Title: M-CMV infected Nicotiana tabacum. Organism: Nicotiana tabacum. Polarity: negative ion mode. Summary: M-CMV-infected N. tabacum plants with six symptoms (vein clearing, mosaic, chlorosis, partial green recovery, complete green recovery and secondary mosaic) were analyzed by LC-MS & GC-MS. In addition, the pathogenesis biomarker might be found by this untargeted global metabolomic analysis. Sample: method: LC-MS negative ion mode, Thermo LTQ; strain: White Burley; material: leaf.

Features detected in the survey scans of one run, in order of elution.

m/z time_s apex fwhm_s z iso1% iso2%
900.8 374 4.6e3 4 - - -
984.8 374 2.5e3 3 - - -
802.8 374 2.3e3 3 - - -
711.0 374 2.3e3 4 - - -
683.5 374 2.2e3 2 - - -
787.7 374 2.2e3 7 - - -
850.6 374 1.9e3 8 - - -
725.6 374 1.8e3 3 - - -
877.8 374 1.8e3 11 - - -
197.3 374 1.4e3 3 - - -
449.6 374 1.4e3 3 - - -
902.8 374 1.4e3 5 - - -
291.2 374 1.3e3 10 - - -
727.6 374 7.4e3 3 1 26 -
456.1 374 1.8e3 5 - - -
521.6 374 1.6e3 8 - - -
811.1 374 1.6e3 2 - - -
737.6 374 1.6e3 10 - - -
437.6 374 1.4e3 5 - - -
220.3 374 1.4e3 5 - - -
711.6 375 7.8e3 3 1 44 -
355.5 375 4.5e3 2 - - -
898.6 375 2.7e3 2 1 67 -
796.8 375 1.7e3 2 - - -
200.1 375 1.4e3 4 - - -
439.3 375 1.2e3 3 - - -
809.8 375 1.2e3 4 - - -
983.1 375 1.1e3 3 - - -
883.7 375 9.9e2 4 - - -
900.3 375 2.3e3 2 - - -
921.0 375 1.4e3 3 - - -
639.7 375 1.3e3 3 - - -
226.3 375 1.3e3 4 - - -
229.9 375 1.1e3 16 - - -
417.8 375 1.1e3 7 - - -
254.6 376 8.3e3 7 - - -
965.2 376 1.2e3 3 - - -
918.5 376 1.1e3 3 - - -
243.1 376 3.8e3 3 - - -
250.3 376 2.6e3 19 - - -
988.8 376 1.0e3 4 1 91 -
264.9 377 1.6e3 7 - - -
133.0 377 7.6e3 33 - - -
250.8 377 4.2e3 6 - - -
242.9 377 3.5e3 8 - - -
198.1 377 1.9e3 17 - - -
126.1 377 1.7e3 31 - - -
278.5 377 1.4e3 6 - - -
328.4 378 3.4e3 3 - - -
440.6 378 2.2e3 6 1 29 -
370.6 378 2.2e3 5 - - -
858.9 378 1.3e3 1 - - -
195.0 378 1.2e3 30 - - -
403.0 378 1.1e3 3 - - -
396.9 378 1.1e3 3 - - -
245.0 379 1.2e3 17 - - -
432.4 379 1.1e3 6 - - -
228.8 379 6.8e3 11 - - -
334.6 379 3.6e3 5 - - -
96.3 379 1.7e3 6 - - -
272.9 379 1.7e3 10 - - -
286.7 379 1.5e3 6 - - -
249.1 379 1.4e3 12 - - -
356.1 379 1.2e3 6 - - -
418.3 379 1.2e3 8 - - -
312.8 380 1.3e3 4 - - -
418.8 380 1.2e3 5 - - -
384.9 380 1.0e3 11 - - -
162.0 381 2.9e3 46 - - -
142.1 381 1.7e3 21 - - -
127.0 381 4.2e3 25 - - -
191.0 381 2.2e3 28 - - -
252.5 381 1.1e3 5 - - -
144.1 382 4.4e3 23 - - -
212.1 382 1.3e3 21 - - -
228.2 382 2.1e3 6 - - -
282.4 382 1.8e3 3 - - -
228.9 383 3.5e3 7 - - -
317.8 383 1.5e3 3 - - -
164.1 384 6.1e3 26 - - -
146.0 384 5.5e3 19 - - -
88.2 385 3.8e3 27 - - -
192.1 385 9.8e2 11 - - -
122.1 385 5.9e3 69 - - -
111.1 385 2.8e3 17 - - -
92.2 391 8.2e3 21 - - -
81.0 392 2.2e3 19 - - -
236.7 395 1.3e3 8 - - -
160.2 395 1.3e3 6 - - -
178.2 398 1.8e3 12 - - -
160.1 399 1.4e3 6 - - -
222.2 400 1.4e3 5 - - -
236.5 400 1.0e3 12 - - -
96.1 406 1.1e3 3 - - -
160.3 409 1.1e3 5 - - -
533.9 422 1.3e3 5 - - -
96.1 425 1.3e3 14 - - -
178.2 426 1.1e3 5 - - -
178.3 435 1.6e3 6 - - -
178.3 442 1.9e3 3 - - -
